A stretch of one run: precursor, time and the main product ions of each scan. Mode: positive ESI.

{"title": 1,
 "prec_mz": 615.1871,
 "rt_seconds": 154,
 "peakList": [
  {"mz": 337.105, "intensity": 100},
  {"mz": 301.072, "intensity": 23},
  {"mz": 338.108, "intensity": 12},
  {"mz": 302.074, "intensity": 6},
  {"mz": 371.025, "intensity": 4},
  {"mz": 279.105, "intensity": 3},
  {"mz": 323.051, "intensity": 3},
  {"mz": 280.096, "intensity": 2},
  {"mz": 125.091, "intensity": 2},
  {"mz": 337.043, "intensity": 2},
  {"mz": 319.920, "intensity": 2},
  {"mz": 453.073, "intensity": 2},
  {"mz": 474.097, "intensity": 2},
  {"mz": 149.062, "intensity": 2},
  {"mz": 226.028, "intensity": 2},
  {"mz": 462.997, "intensity": 2}
]}

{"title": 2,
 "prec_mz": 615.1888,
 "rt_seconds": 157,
 "peakList": [
  {"mz": 337.105, "intensity": 100},
  {"mz": 338.107, "intensity": 28},
  {"mz": 301.073, "intensity": 21},
  {"mz": 353.070, "intensity": 5},
  {"mz": 279.089, "intensity": 5},
  {"mz": 132.993, "intensity": 5},
  {"mz": 542.964, "intensity": 4},
  {"mz": 124.082, "intensity": 4},
  {"mz": 338.163, "intensity": 4},
  {"mz": 475.363, "intensity": 4},
  {"mz": 296.967, "intensity": 4},
  {"mz": 441.873, "intensity": 3},
  {"mz": 577.296, "intensity": 3},
  {"mz": 479.057, "intensity": 3},
  {"mz": 341.407, "intensity": 3},
  {"mz": 436.952, "intensity": 3},
  {"mz": 371.075, "intensity": 3},
  {"mz": 465.991, "intensity": 3},
  {"mz": 455.104, "intensity": 3},
  {"mz": 317.030, "intensity": 3},
  {"mz": 375.069, "intensity": 3}
]}

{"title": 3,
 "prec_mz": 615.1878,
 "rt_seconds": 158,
 "peakList": [
  {"mz": 337.104, "intensity": 100},
  {"mz": 301.069, "intensity": 23},
  {"mz": 338.107, "intensity": 15},
  {"mz": 302.075, "intensity": 12},
  {"mz": 485.011, "intensity": 7},
  {"mz": 403.369, "intensity": 6},
  {"mz": 505.193, "intensity": 6},
  {"mz": 216.995, "intensity": 6},
  {"mz": 507.979, "intensity": 5},
  {"mz": 543.187, "intensity": 5},
  {"mz": 465.042, "intensity": 5},
  {"mz": 483.990, "intensity": 5},
  {"mz": 323.051, "intensity": 5},
  {"mz": 580.808, "intensity": 4},
  {"mz": 233.071, "intensity": 4},
  {"mz": 362.097, "intensity": 4},
  {"mz": 482.989, "intensity": 4},
  {"mz": 426.071, "intensity": 4},
  {"mz": 516.888, "intensity": 4},
  {"mz": 160.919, "intensity": 4},
  {"mz": 281.086, "intensity": 4},
  {"mz": 298.959, "intensity": 4},
  {"mz": 339.102, "intensity": 4},
  {"mz": 464.801, "intensity": 4},
  {"mz": 501.131, "intensity": 4}
]}

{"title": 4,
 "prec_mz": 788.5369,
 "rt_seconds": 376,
 "peakList": [
  {"mz": 184.073, "intensity": 100},
  {"mz": 603.522, "intensity": 30},
  {"mz": 605.541, "intensity": 13},
  {"mz": 167.017, "intensity": 12},
  {"mz": 402.008, "intensity": 9},
  {"mz": 341.306, "intensity": 9},
  {"mz": 606.557, "intensity": 9},
  {"mz": 185.073, "intensity": 8},
  {"mz": 594.782, "intensity": 8},
  {"mz": 604.549, "intensity": 8},
  {"mz": 130.996, "intensity": 8},
  {"mz": 166.049, "intensity": 8},
  {"mz": 368.973, "intensity": 8},
  {"mz": 490.948, "intensity": 8},
  {"mz": 337.909, "intensity": 8},
  {"mz": 377.228, "intensity": 8},
  {"mz": 299.039, "intensity": 7},
  {"mz": 531.623, "intensity": 7},
  {"mz": 267.264, "intensity": 7},
  {"mz": 251.013, "intensity": 7},
  {"mz": 265.981, "intensity": 7},
  {"mz": 554.961, "intensity": 7},
  {"mz": 654.999, "intensity": 6},
  {"mz": 607.559, "intensity": 6},
  {"mz": 192.895, "intensity": 6},
  {"mz": 506.935, "intensity": 6},
  {"mz": 661.974, "intensity": 6},
  {"mz": 743.276, "intensity": 6},
  {"mz": 162.998, "intensity": 6},
  {"mz": 184.988, "intensity": 6},
  {"mz": 81.066, "intensity": 6},
  {"mz": 151.145, "intensity": 6},
  {"mz": 389.964, "intensity": 6},
  {"mz": 425.784, "intensity": 6},
  {"mz": 603.015, "intensity": 6},
  {"mz": 507.998, "intensity": 6}
]}

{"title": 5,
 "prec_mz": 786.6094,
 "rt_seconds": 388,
 "peakList": [
  {"mz": 184.073, "intensity": 100},
  {"mz": 603.537, "intensity": 17},
  {"mz": 604.532, "intensity": 10},
  {"mz": 605.549, "intensity": 8},
  {"mz": 185.079, "intensity": 6},
  {"mz": 267.275, "intensity": 6},
  {"mz": 478.994, "intensity": 4},
  {"mz": 292.841, "intensity": 4},
  {"mz": 500.078, "intensity": 4},
  {"mz": 185.103, "intensity": 4},
  {"mz": 571.922, "intensity": 4},
  {"mz": 479.153, "intensity": 4},
  {"mz": 195.174, "intensity": 3},
  {"mz": 445.273, "intensity": 3},
  {"mz": 512.029, "intensity": 3},
  {"mz": 621.891, "intensity": 3},
  {"mz": 452.048, "intensity": 3},
  {"mz": 139.000, "intensity": 3},
  {"mz": 713.973, "intensity": 3},
  {"mz": 439.866, "intensity": 3},
  {"mz": 111.118, "intensity": 3},
  {"mz": 768.918, "intensity": 3},
  {"mz": 245.231, "intensity": 3},
  {"mz": 533.032, "intensity": 3},
  {"mz": 224.931, "intensity": 3},
  {"mz": 333.857, "intensity": 3},
  {"mz": 533.868, "intensity": 3},
  {"mz": 669.154, "intensity": 3},
  {"mz": 786.599, "intensity": 3}
]}

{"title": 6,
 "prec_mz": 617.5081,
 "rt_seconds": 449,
 "peakList": [
  {"mz": 539.998, "intensity": 100},
  {"mz": 617.508, "intensity": 83},
  {"mz": 393.964, "intensity": 55},
  {"mz": 477.982, "intensity": 51},
  {"mz": 558.018, "intensity": 45},
  {"mz": 435.979, "intensity": 37},
  {"mz": 109.096, "intensity": 29},
  {"mz": 339.288, "intensity": 28},
  {"mz": 290.093, "intensity": 24},
  {"mz": 455.979, "intensity": 24},
  {"mz": 141.003, "intensity": 23},
  {"mz": 355.213, "intensity": 23},
  {"mz": 476.005, "intensity": 22},
  {"mz": 564.849, "intensity": 22},
  {"mz": 352.048, "intensity": 20},
  {"mz": 111.023, "intensity": 20},
  {"mz": 180.979, "intensity": 19},
  {"mz": 200.077, "intensity": 19},
  {"mz": 443.158, "intensity": 19},
  {"mz": 552.758, "intensity": 19},
  {"mz": 224.963, "intensity": 19},
  {"mz": 337.060, "intensity": 18},
  {"mz": 563.794, "intensity": 18},
  {"mz": 390.872, "intensity": 18},
  {"mz": 216.920, "intensity": 17},
  {"mz": 580.977, "intensity": 17}
]}

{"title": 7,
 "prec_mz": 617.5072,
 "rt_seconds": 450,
 "peakList": [
  {"mz": 540.008, "intensity": 100},
  {"mz": 617.509, "intensity": 70},
  {"mz": 558.023, "intensity": 57},
  {"mz": 477.991, "intensity": 41},
  {"mz": 101.098, "intensity": 25},
  {"mz": 393.974, "intensity": 23},
  {"mz": 87.094, "intensity": 21},
  {"mz": 399.015, "intensity": 21},
  {"mz": 381.870, "intensity": 20},
  {"mz": 123.997, "intensity": 20},
  {"mz": 125.058, "intensity": 20},
  {"mz": 348.917, "intensity": 19},
  {"mz": 371.215, "intensity": 19},
  {"mz": 378.839, "intensity": 19},
  {"mz": 143.034, "intensity": 19},
  {"mz": 377.967, "intensity": 19},
  {"mz": 133.025, "intensity": 19},
  {"mz": 337.107, "intensity": 18},
  {"mz": 375.244, "intensity": 18},
  {"mz": 424.999, "intensity": 18},
  {"mz": 561.996, "intensity": 18},
  {"mz": 503.433, "intensity": 17},
  {"mz": 546.788, "intensity": 17},
  {"mz": 232.088, "intensity": 17},
  {"mz": 405.036, "intensity": 17},
  {"mz": 455.998, "intensity": 16},
  {"mz": 457.997, "intensity": 16},
  {"mz": 528.640, "intensity": 16},
  {"mz": 415.969, "intensity": 16},
  {"mz": 409.999, "intensity": 16},
  {"mz": 328.267, "intensity": 16},
  {"mz": 294.985, "intensity": 15},
  {"mz": 349.957, "intensity": 15}
]}

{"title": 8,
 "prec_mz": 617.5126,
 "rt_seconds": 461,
 "peakList": [
  {"mz": 617.513, "intensity": 100},
  {"mz": 540.003, "intensity": 89},
  {"mz": 311.944, "intensity": 20},
  {"mz": 291.237, "intensity": 19},
  {"mz": 331.963, "intensity": 18},
  {"mz": 274.929, "intensity": 16},
  {"mz": 352.940, "intensity": 15},
  {"mz": 394.960, "intensity": 15},
  {"mz": 477.994, "intensity": 15},
  {"mz": 247.208, "intensity": 15},
  {"mz": 121.063, "intensity": 15},
  {"mz": 455.991, "intensity": 15},
  {"mz": 553.965, "intensity": 15},
  {"mz": 559.064, "intensity": 14},
  {"mz": 87.994, "intensity": 14},
  {"mz": 489.141, "intensity": 13},
  {"mz": 476.009, "intensity": 12},
  {"mz": 548.987, "intensity": 12},
  {"mz": 249.255, "intensity": 12},
  {"mz": 347.079, "intensity": 11},
  {"mz": 353.949, "intensity": 11},
  {"mz": 397.038, "intensity": 11},
  {"mz": 482.866, "intensity": 11},
  {"mz": 325.023, "intensity": 11},
  {"mz": 558.010, "intensity": 10}
]}

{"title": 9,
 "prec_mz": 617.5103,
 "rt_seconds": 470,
 "peakList": [
  {"mz": 617.516, "intensity": 100},
  {"mz": 540.009, "intensity": 56},
  {"mz": 455.981, "intensity": 41},
  {"mz": 477.991, "intensity": 34},
  {"mz": 558.018, "intensity": 27},
  {"mz": 308.933, "intensity": 23},
  {"mz": 333.957, "intensity": 16},
  {"mz": 476.023, "intensity": 14},
  {"mz": 149.020, "intensity": 14},
  {"mz": 264.267, "intensity": 14},
  {"mz": 345.992, "intensity": 14},
  {"mz": 475.994, "intensity": 14},
  {"mz": 416.958, "intensity": 14},
  {"mz": 311.953, "intensity": 13},
  {"mz": 393.969, "intensity": 13},
  {"mz": 183.956, "intensity": 13},
  {"mz": 406.948, "intensity": 12},
  {"mz": 415.965, "intensity": 12},
  {"mz": 137.101, "intensity": 12},
  {"mz": 237.230, "intensity": 12},
  {"mz": 282.281, "intensity": 12},
  {"mz": 290.916, "intensity": 11},
  {"mz": 291.943, "intensity": 11},
  {"mz": 331.949, "intensity": 11},
  {"mz": 299.196, "intensity": 11},
  {"mz": 575.049, "intensity": 11},
  {"mz": 488.442, "intensity": 11},
  {"mz": 496.010, "intensity": 11},
  {"mz": 201.032, "intensity": 11},
  {"mz": 320.038, "intensity": 11},
  {"mz": 126.962, "intensity": 10},
  {"mz": 265.279, "intensity": 10},
  {"mz": 269.934, "intensity": 9},
  {"mz": 585.135, "intensity": 9},
  {"mz": 549.075, "intensity": 9},
  {"mz": 314.082, "intensity": 9}
]}

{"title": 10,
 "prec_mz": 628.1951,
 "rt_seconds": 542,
 "peakList": [
  {"mz": 355.072, "intensity": 100},
  {"mz": 299.063, "intensity": 66},
  {"mz": 359.035, "intensity": 46},
  {"mz": 225.041, "intensity": 39},
  {"mz": 285.007, "intensity": 32},
  {"mz": 356.078, "intensity": 30},
  {"mz": 223.069, "intensity": 29},
  {"mz": 357.065, "intensity": 22},
  {"mz": 341.012, "intensity": 19},
  {"mz": 300.063, "intensity": 18},
  {"mz": 226.042, "intensity": 18},
  {"mz": 371.102, "intensity": 16},
  {"mz": 303.013, "intensity": 14},
  {"mz": 360.029, "intensity": 14},
  {"mz": 301.061, "intensity": 12},
  {"mz": 167.054, "intensity": 11},
  {"mz": 281.052, "intensity": 11},
  {"mz": 227.024, "intensity": 10},
  {"mz": 372.101, "intensity": 10},
  {"mz": 431.083, "intensity": 10},
  {"mz": 267.000, "intensity": 9},
  {"mz": 207.030, "intensity": 9},
  {"mz": 224.062, "intensity": 9},
  {"mz": 430.094, "intensity": 8},
  {"mz": 373.082, "intensity": 6},
  {"mz": 625.387, "intensity": 6},
  {"mz": 374.101, "intensity": 6},
  {"mz": 234.053, "intensity": 6},
  {"mz": 270.978, "intensity": 6},
  {"mz": 339.308, "intensity": 6},
  {"mz": 239.109, "intensity": 5},
  {"mz": 548.741, "intensity": 5},
  {"mz": 286.014, "intensity": 5},
  {"mz": 543.446, "intensity": 5},
  {"mz": 303.083, "intensity": 5},
  {"mz": 358.082, "intensity": 5}
]}

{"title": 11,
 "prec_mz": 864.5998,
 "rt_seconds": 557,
 "peakList": [
  {"mz": 577.519, "intensity": 100},
  {"mz": 578.523, "intensity": 26},
  {"mz": 603.531, "intensity": 16},
  {"mz": 234.053, "intensity": 16},
  {"mz": 579.526, "intensity": 14},
  {"mz": 604.537, "intensity": 12},
  {"mz": 265.260, "intensity": 10},
  {"mz": 606.552, "intensity": 9},
  {"mz": 263.235, "intensity": 8},
  {"mz": 165.165, "intensity": 7},
  {"mz": 245.232, "intensity": 7},
  {"mz": 811.575, "intensity": 6},
  {"mz": 605.557, "intensity": 5},
  {"mz": 235.061, "intensity": 5},
  {"mz": 372.787, "intensity": 5},
  {"mz": 143.037, "intensity": 5},
  {"mz": 215.914, "intensity": 5},
  {"mz": 285.217, "intensity": 5},
  {"mz": 846.432, "intensity": 5},
  {"mz": 247.237, "intensity": 4},
  {"mz": 306.984, "intensity": 4},
  {"mz": 257.095, "intensity": 4},
  {"mz": 418.750, "intensity": 4},
  {"mz": 184.073, "intensity": 4},
  {"mz": 506.137, "intensity": 4},
  {"mz": 512.193, "intensity": 4},
  {"mz": 427.165, "intensity": 4},
  {"mz": 804.634, "intensity": 4},
  {"mz": 155.091, "intensity": 4},
  {"mz": 339.279, "intensity": 4},
  {"mz": 345.240, "intensity": 4},
  {"mz": 269.972, "intensity": 4},
  {"mz": 485.173, "intensity": 4},
  {"mz": 480.280, "intensity": 4},
  {"mz": 564.179, "intensity": 4},
  {"mz": 425.140, "intensity": 4}
]}

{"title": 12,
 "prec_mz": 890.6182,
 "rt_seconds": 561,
 "peakList": [
  {"mz": 603.537, "intensity": 100},
  {"mz": 604.544, "intensity": 47},
  {"mz": 234.057, "intensity": 42},
  {"mz": 265.254, "intensity": 20},
  {"mz": 605.544, "intensity": 17},
  {"mz": 837.583, "intensity": 12},
  {"mz": 601.521, "intensity": 12},
  {"mz": 836.570, "intensity": 9},
  {"mz": 283.017, "intensity": 6},
  {"mz": 337.287, "intensity": 6},
  {"mz": 754.588, "intensity": 6},
  {"mz": 177.160, "intensity": 6},
  {"mz": 263.262, "intensity": 6},
  {"mz": 341.306, "intensity": 5},
  {"mz": 121.102, "intensity": 5},
  {"mz": 607.552, "intensity": 5},
  {"mz": 185.995, "intensity": 5},
  {"mz": 290.256, "intensity": 5},
  {"mz": 731.504, "intensity": 5},
  {"mz": 109.109, "intensity": 5},
  {"mz": 271.071, "intensity": 4},
  {"mz": 149.135, "intensity": 4},
  {"mz": 168.037, "intensity": 4},
  {"mz": 247.239, "intensity": 4},
  {"mz": 339.292, "intensity": 4},
  {"mz": 570.172, "intensity": 4},
  {"mz": 256.045, "intensity": 4}
]}

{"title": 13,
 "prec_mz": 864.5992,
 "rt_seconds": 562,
 "peakList": [
  {"mz": 577.520, "intensity": 100},
  {"mz": 578.526, "intensity": 56},
  {"mz": 234.055, "intensity": 35},
  {"mz": 603.535, "intensity": 28},
  {"mz": 288.084, "intensity": 13},
  {"mz": 605.543, "intensity": 11},
  {"mz": 604.546, "intensity": 10},
  {"mz": 811.585, "intensity": 10},
  {"mz": 579.525, "intensity": 8},
  {"mz": 845.513, "intensity": 6},
  {"mz": 830.458, "intensity": 6},
  {"mz": 260.924, "intensity": 6},
  {"mz": 492.165, "intensity": 6},
  {"mz": 864.603, "intensity": 6},
  {"mz": 232.895, "intensity": 6},
  {"mz": 341.307, "intensity": 6},
  {"mz": 98.093, "intensity": 6},
  {"mz": 133.063, "intensity": 6},
  {"mz": 313.270, "intensity": 6},
  {"mz": 601.519, "intensity": 5},
  {"mz": 220.038, "intensity": 5},
  {"mz": 322.343, "intensity": 5},
  {"mz": 490.150, "intensity": 5},
  {"mz": 740.018, "intensity": 5},
  {"mz": 406.338, "intensity": 5},
  {"mz": 263.935, "intensity": 5},
  {"mz": 266.249, "intensity": 5},
  {"mz": 264.269, "intensity": 5},
  {"mz": 846.447, "intensity": 5},
  {"mz": 566.193, "intensity": 5},
  {"mz": 641.514, "intensity": 5},
  {"mz": 126.077, "intensity": 5},
  {"mz": 136.076, "intensity": 5},
  {"mz": 172.097, "intensity": 5},
  {"mz": 189.169, "intensity": 5},
  {"mz": 221.229, "intensity": 5}
]}

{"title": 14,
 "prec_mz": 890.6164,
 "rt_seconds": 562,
 "peakList": [
  {"mz": 603.534, "intensity": 100},
  {"mz": 604.539, "intensity": 44},
  {"mz": 234.053, "intensity": 23},
  {"mz": 605.540, "intensity": 8},
  {"mz": 265.250, "intensity": 6},
  {"mz": 836.584, "intensity": 5},
  {"mz": 283.018, "intensity": 4},
  {"mz": 628.534, "intensity": 4},
  {"mz": 837.591, "intensity": 4},
  {"mz": 136.078, "intensity": 4},
  {"mz": 267.270, "intensity": 4},
  {"mz": 888.558, "intensity": 4},
  {"mz": 154.089, "intensity": 3},
  {"mz": 111.114, "intensity": 3},
  {"mz": 601.527, "intensity": 3},
  {"mz": 606.557, "intensity": 3},
  {"mz": 97.087, "intensity": 3},
  {"mz": 394.231, "intensity": 3},
  {"mz": 111.045, "intensity": 3},
  {"mz": 270.078, "intensity": 3},
  {"mz": 608.583, "intensity": 3},
  {"mz": 287.914, "intensity": 3},
  {"mz": 109.097, "intensity": 3},
  {"mz": 184.070, "intensity": 3},
  {"mz": 266.269, "intensity": 3},
  {"mz": 81.072, "intensity": 3},
  {"mz": 164.143, "intensity": 3},
  {"mz": 135.115, "intensity": 3},
  {"mz": 587.586, "intensity": 3},
  {"mz": 574.169, "intensity": 3},
  {"mz": 586.491, "intensity": 2},
  {"mz": 173.135, "intensity": 2},
  {"mz": 284.018, "intensity": 2},
  {"mz": 301.065, "intensity": 2},
  {"mz": 847.811, "intensity": 2},
  {"mz": 887.488, "intensity": 2}
]}

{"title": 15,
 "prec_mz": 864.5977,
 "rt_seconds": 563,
 "peakList": [
  {"mz": 577.521, "intensity": 100},
  {"mz": 578.523, "intensity": 45},
  {"mz": 234.050, "intensity": 30},
  {"mz": 579.531, "intensity": 17},
  {"mz": 603.538, "intensity": 16},
  {"mz": 265.247, "intensity": 10},
  {"mz": 846.442, "intensity": 9},
  {"mz": 810.569, "intensity": 8},
  {"mz": 239.238, "intensity": 8},
  {"mz": 172.095, "intensity": 7},
  {"mz": 260.923, "intensity": 6},
  {"mz": 97.102, "intensity": 5},
  {"mz": 498.167, "intensity": 5},
  {"mz": 123.124, "intensity": 5},
  {"mz": 526.178, "intensity": 5},
  {"mz": 604.561, "intensity": 4},
  {"mz": 109.105, "intensity": 4},
  {"mz": 811.572, "intensity": 4},
  {"mz": 136.120, "intensity": 4},
  {"mz": 136.078, "intensity": 4},
  {"mz": 580.535, "intensity": 4},
  {"mz": 805.332, "intensity": 4},
  {"mz": 605.540, "intensity": 4},
  {"mz": 697.289, "intensity": 4},
  {"mz": 165.164, "intensity": 3},
  {"mz": 107.088, "intensity": 3},
  {"mz": 111.084, "intensity": 3},
  {"mz": 266.252, "intensity": 3},
  {"mz": 206.098, "intensity": 3},
  {"mz": 135.116, "intensity": 3},
  {"mz": 306.011, "intensity": 3},
  {"mz": 253.064, "intensity": 3},
  {"mz": 257.206, "intensity": 3},
  {"mz": 270.078, "intensity": 3},
  {"mz": 780.567, "intensity": 3},
  {"mz": 829.445, "intensity": 3}
]}

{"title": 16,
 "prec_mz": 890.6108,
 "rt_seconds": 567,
 "peakList": [
  {"mz": 603.536, "intensity": 100},
  {"mz": 234.055, "intensity": 40},
  {"mz": 604.541, "intensity": 39},
  {"mz": 605.543, "intensity": 15},
  {"mz": 836.574, "intensity": 9},
  {"mz": 837.580, "intensity": 7},
  {"mz": 265.248, "intensity": 6},
  {"mz": 172.098, "intensity": 5},
  {"mz": 190.106, "intensity": 5},
  {"mz": 136.075, "intensity": 4},
  {"mz": 267.267, "intensity": 3},
  {"mz": 249.255, "intensity": 3},
  {"mz": 252.064, "intensity": 3},
  {"mz": 123.115, "intensity": 3},
  {"mz": 135.116, "intensity": 3},
  {"mz": 836.627, "intensity": 3},
  {"mz": 314.279, "intensity": 2},
  {"mz": 154.112, "intensity": 2},
  {"mz": 244.041, "intensity": 2},
  {"mz": 288.086, "intensity": 2},
  {"mz": 247.242, "intensity": 2},
  {"mz": 266.257, "intensity": 2},
  {"mz": 235.057, "intensity": 2},
  {"mz": 270.089, "intensity": 2},
  {"mz": 499.248, "intensity": 2},
  {"mz": 265.012, "intensity": 2},
  {"mz": 149.139, "intensity": 2},
  {"mz": 319.263, "intensity": 2},
  {"mz": 283.023, "intensity": 2},
  {"mz": 606.550, "intensity": 2},
  {"mz": 292.065, "intensity": 2}
]}

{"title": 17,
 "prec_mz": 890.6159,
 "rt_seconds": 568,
 "peakList": [
  {"mz": 603.537, "intensity": 100},
  {"mz": 604.539, "intensity": 42},
  {"mz": 234.053, "intensity": 32},
  {"mz": 836.583, "intensity": 13},
  {"mz": 605.546, "intensity": 12},
  {"mz": 172.101, "intensity": 5},
  {"mz": 265.259, "intensity": 4},
  {"mz": 136.078, "intensity": 4},
  {"mz": 270.074, "intensity": 3},
  {"mz": 109.101, "intensity": 3},
  {"mz": 267.268, "intensity": 3},
  {"mz": 235.051, "intensity": 3},
  {"mz": 837.587, "intensity": 3},
  {"mz": 149.136, "intensity": 3},
  {"mz": 263.237, "intensity": 3},
  {"mz": 603.628, "intensity": 3},
  {"mz": 220.041, "intensity": 2}
]}

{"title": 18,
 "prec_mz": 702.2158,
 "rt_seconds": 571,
 "peakList": [
  {"mz": 184.074, "intensity": 100},
  {"mz": 355.071, "intensity": 94},
  {"mz": 299.063, "intensity": 49},
  {"mz": 223.064, "intensity": 47},
  {"mz": 359.031, "intensity": 41},
  {"mz": 356.072, "intensity": 37},
  {"mz": 285.011, "intensity": 27},
  {"mz": 360.027, "intensity": 23},
  {"mz": 371.104, "intensity": 22},
  {"mz": 429.090, "intensity": 19},
  {"mz": 225.046, "intensity": 19},
  {"mz": 297.086, "intensity": 15},
  {"mz": 373.090, "intensity": 14},
  {"mz": 357.069, "intensity": 14},
  {"mz": 281.052, "intensity": 13},
  {"mz": 372.104, "intensity": 11},
  {"mz": 341.022, "intensity": 11},
  {"mz": 167.055, "intensity": 9},
  {"mz": 445.123, "intensity": 9},
  {"mz": 300.067, "intensity": 8},
  {"mz": 266.999, "intensity": 8},
  {"mz": 361.024, "intensity": 8},
  {"mz": 303.020, "intensity": 8},
  {"mz": 227.027, "intensity": 8},
  {"mz": 339.293, "intensity": 7},
  {"mz": 430.084, "intensity": 7},
  {"mz": 224.063, "intensity": 7},
  {"mz": 343.016, "intensity": 6},
  {"mz": 221.085, "intensity": 6},
  {"mz": 268.981, "intensity": 6},
  {"mz": 301.055, "intensity": 6},
  {"mz": 286.015, "intensity": 5},
  {"mz": 305.021, "intensity": 5},
  {"mz": 374.099, "intensity": 5},
  {"mz": 287.007, "intensity": 5},
  {"mz": 699.452, "intensity": 4}
]}

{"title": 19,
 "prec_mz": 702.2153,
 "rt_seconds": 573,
 "peakList": [
  {"mz": 355.072, "intensity": 100},
  {"mz": 184.073, "intensity": 94},
  {"mz": 299.062, "intensity": 59},
  {"mz": 359.031, "intensity": 51},
  {"mz": 285.010, "intensity": 39},
  {"mz": 356.071, "intensity": 32},
  {"mz": 225.045, "intensity": 26},
  {"mz": 429.093, "intensity": 21},
  {"mz": 223.065, "intensity": 20},
  {"mz": 371.100, "intensity": 18},
  {"mz": 360.034, "intensity": 17},
  {"mz": 357.070, "intensity": 16},
  {"mz": 281.052, "intensity": 15},
  {"mz": 167.057, "intensity": 15},
  {"mz": 373.086, "intensity": 13},
  {"mz": 361.029, "intensity": 13},
  {"mz": 303.022, "intensity": 13},
  {"mz": 266.998, "intensity": 12},
  {"mz": 300.065, "intensity": 11},
  {"mz": 287.007, "intensity": 10},
  {"mz": 298.084, "intensity": 9},
  {"mz": 445.124, "intensity": 9},
  {"mz": 699.454, "intensity": 7},
  {"mz": 339.284, "intensity": 7},
  {"mz": 341.020, "intensity": 7},
  {"mz": 374.085, "intensity": 7},
  {"mz": 372.102, "intensity": 7},
  {"mz": 224.061, "intensity": 6},
  {"mz": 239.094, "intensity": 6},
  {"mz": 149.051, "intensity": 6},
  {"mz": 415.039, "intensity": 6},
  {"mz": 226.045, "intensity": 6},
  {"mz": 297.089, "intensity": 6},
  {"mz": 184.107, "intensity": 5},
  {"mz": 304.019, "intensity": 5},
  {"mz": 337.277, "intensity": 5}
]}

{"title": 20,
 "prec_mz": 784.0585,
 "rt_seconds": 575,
 "peakList": [
  {"mz": 184.074, "intensity": 100},
  {"mz": 185.078, "intensity": 7},
  {"mz": 505.332, "intensity": 4},
  {"mz": 175.133, "intensity": 4},
  {"mz": 389.252, "intensity": 3},
  {"mz": 522.237, "intensity": 3},
  {"mz": 125.000, "intensity": 3},
  {"mz": 447.291, "intensity": 3},
  {"mz": 737.512, "intensity": 3},
  {"mz": 371.237, "intensity": 3},
  {"mz": 621.417, "intensity": 3},
  {"mz": 563.378, "intensity": 2}
]}

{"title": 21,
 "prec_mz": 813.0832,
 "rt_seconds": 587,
 "peakList": [
  {"mz": 184.074, "intensity": 100},
  {"mz": 389.255, "intensity": 18},
  {"mz": 447.291, "intensity": 15},
  {"mz": 505.345, "intensity": 15},
  {"mz": 679.469, "intensity": 15},
  {"mz": 185.076, "intensity": 14},
  {"mz": 233.177, "intensity": 14},
  {"mz": 795.550, "intensity": 12},
  {"mz": 448.303, "intensity": 11},
  {"mz": 390.251, "intensity": 11},
  {"mz": 644.530, "intensity": 10},
  {"mz": 680.465, "intensity": 9},
  {"mz": 621.407, "intensity": 9},
  {"mz": 118.097, "intensity": 8},
  {"mz": 643.535, "intensity": 8},
  {"mz": 622.418, "intensity": 7},
  {"mz": 175.142, "intensity": 7},
  {"mz": 175.191, "intensity": 7},
  {"mz": 387.234, "intensity": 7},
  {"mz": 445.267, "intensity": 6},
  {"mz": 339.299, "intensity": 6},
  {"mz": 264.263, "intensity": 6},
  {"mz": 561.374, "intensity": 5},
  {"mz": 506.350, "intensity": 5},
  {"mz": 387.269, "intensity": 5},
  {"mz": 563.380, "intensity": 5},
  {"mz": 738.507, "intensity": 5},
  {"mz": 117.089, "intensity": 5},
  {"mz": 208.004, "intensity": 5},
  {"mz": 425.337, "intensity": 5},
  {"mz": 551.500, "intensity": 5},
  {"mz": 549.483, "intensity": 5},
  {"mz": 682.458, "intensity": 5},
  {"mz": 132.824, "intensity": 5},
  {"mz": 332.208, "intensity": 5},
  {"mz": 349.260, "intensity": 5}
]}

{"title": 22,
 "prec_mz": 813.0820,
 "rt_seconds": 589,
 "peakList": [
  {"mz": 184.076, "intensity": 100},
  {"mz": 175.131, "intensity": 24},
  {"mz": 389.246, "intensity": 16},
  {"mz": 680.464, "intensity": 14},
  {"mz": 157.102, "intensity": 12},
  {"mz": 233.173, "intensity": 11},
  {"mz": 447.291, "intensity": 10},
  {"mz": 679.455, "intensity": 9},
  {"mz": 157.121, "intensity": 9},
  {"mz": 185.076, "intensity": 8},
  {"mz": 643.527, "intensity": 8},
  {"mz": 425.429, "intensity": 8},
  {"mz": 563.379, "intensity": 8},
  {"mz": 195.148, "intensity": 7},
  {"mz": 124.999, "intensity": 7},
  {"mz": 674.510, "intensity": 7},
  {"mz": 621.401, "intensity": 7},
  {"mz": 796.529, "intensity": 7},
  {"mz": 797.574, "intensity": 7},
  {"mz": 115.077, "intensity": 6},
  {"mz": 219.149, "intensity": 6},
  {"mz": 737.493, "intensity": 6},
  {"mz": 738.508, "intensity": 6},
  {"mz": 447.243, "intensity": 6},
  {"mz": 622.439, "intensity": 6},
  {"mz": 331.206, "intensity": 5},
  {"mz": 811.412, "intensity": 5},
  {"mz": 335.160, "intensity": 5},
  {"mz": 489.306, "intensity": 5},
  {"mz": 564.370, "intensity": 5}
]}

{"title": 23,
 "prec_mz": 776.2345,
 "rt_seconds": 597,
 "peakList": [
  {"mz": 355.071, "intensity": 100},
  {"mz": 299.063, "intensity": 64},
  {"mz": 371.101, "intensity": 41},
  {"mz": 223.064, "intensity": 39},
  {"mz": 285.008, "intensity": 33},
  {"mz": 356.072, "intensity": 33},
  {"mz": 359.030, "intensity": 28},
  {"mz": 357.069, "intensity": 27},
  {"mz": 225.046, "intensity": 24},
  {"mz": 373.084, "intensity": 23},
  {"mz": 281.052, "intensity": 21},
  {"mz": 429.086, "intensity": 17},
  {"mz": 361.033, "intensity": 16},
  {"mz": 167.055, "intensity": 16},
  {"mz": 430.088, "intensity": 16},
  {"mz": 372.100, "intensity": 15},
  {"mz": 360.028, "intensity": 14},
  {"mz": 341.017, "intensity": 13},
  {"mz": 149.045, "intensity": 11},
  {"mz": 207.037, "intensity": 9},
  {"mz": 297.090, "intensity": 9},
  {"mz": 267.001, "intensity": 9},
  {"mz": 300.063, "intensity": 9},
  {"mz": 224.064, "intensity": 8},
  {"mz": 227.041, "intensity": 8},
  {"mz": 268.982, "intensity": 8},
  {"mz": 184.084, "intensity": 8},
  {"mz": 447.116, "intensity": 7},
  {"mz": 303.023, "intensity": 7},
  {"mz": 415.047, "intensity": 6},
  {"mz": 431.100, "intensity": 6},
  {"mz": 282.058, "intensity": 5},
  {"mz": 286.014, "intensity": 5},
  {"mz": 592.369, "intensity": 5},
  {"mz": 446.116, "intensity": 4},
  {"mz": 417.046, "intensity": 4}
]}

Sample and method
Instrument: maXis
Method: positive ESI, C18 RP-UPLC, maXis Impact, methanol blank
Run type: blank
Keywords: breast milk, GNPS, SEED CMI
